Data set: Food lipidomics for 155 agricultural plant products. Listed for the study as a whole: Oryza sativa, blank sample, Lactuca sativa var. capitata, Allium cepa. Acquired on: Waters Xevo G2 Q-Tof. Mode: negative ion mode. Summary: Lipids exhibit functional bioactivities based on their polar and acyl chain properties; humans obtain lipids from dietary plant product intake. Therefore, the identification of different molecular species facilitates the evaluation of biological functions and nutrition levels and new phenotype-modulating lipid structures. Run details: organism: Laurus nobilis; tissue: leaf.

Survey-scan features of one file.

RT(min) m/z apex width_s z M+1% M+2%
5.92 845.677 3.1e2 4 - - -
5.92 485.287 3.0e2 2 - - -
5.92 133.015 2.1e2 2 - - -
5.92 830.707 2.0e2 2 - - -
5.93 573.420 3.0e2 4 - - -
5.93 757.636 2.6e2 5 - - -
5.93 756.440 2.4e2 2 - - -
5.93 779.605 8.6e2 8 - - -
5.93 694.457 4.3e2 2 - - -
5.93 627.541 4.2e2 5 - - -
5.93 876.640 4.1e2 1 - - -
5.93 844.676 2.1e2 4 - - -
5.93 111.011 4.7e2 4 - - -
5.93 762.598 4.4e2 5 - - -
5.93 197.811 3.9e2 4 - - -
5.93 1019.720 3.8e2 2 - - -
5.93 700.596 2.8e2 4 - - -
5.93 127.053 2.0e2 4 - - -
5.94 107.026 6.2e2 3 - - -
5.94 902.663 3.4e2 5 - - -
5.94 123.057 3.3e2 3 - - -
5.94 219.849 2.7e2 5 - - -
5.94 734.593 1.9e2 2 - - -
5.95 927.674 3.2e2 2 - - -
5.95 219.845 2.8e2 4 - - -
5.96 697.490 4.6e2 3 - - -
5.96 877.663 4.3e2 4 - - -
5.96 727.616 3.3e2 5 - - -
5.96 1510.104 2.4e2 4 - - -
5.97 199.805 6.6e2 3 - - -
5.97 1072.731 3.1e2 3 - - -
5.97 153.866 2.6e2 3 - - -
5.98 901.652 7.0e2 6 - - -
5.98 694.449 4.4e2 3 - - -
5.98 938.535 3.3e2 5 - - -
5.98 1099.757 2.8e2 2 - - -
5.98 815.563 2.7e2 6 - - -
5.99 195.814 5.5e2 5 - - -
5.99 886.676 4.8e2 5 - - -
5.99 870.619 2.5e2 5 - - -
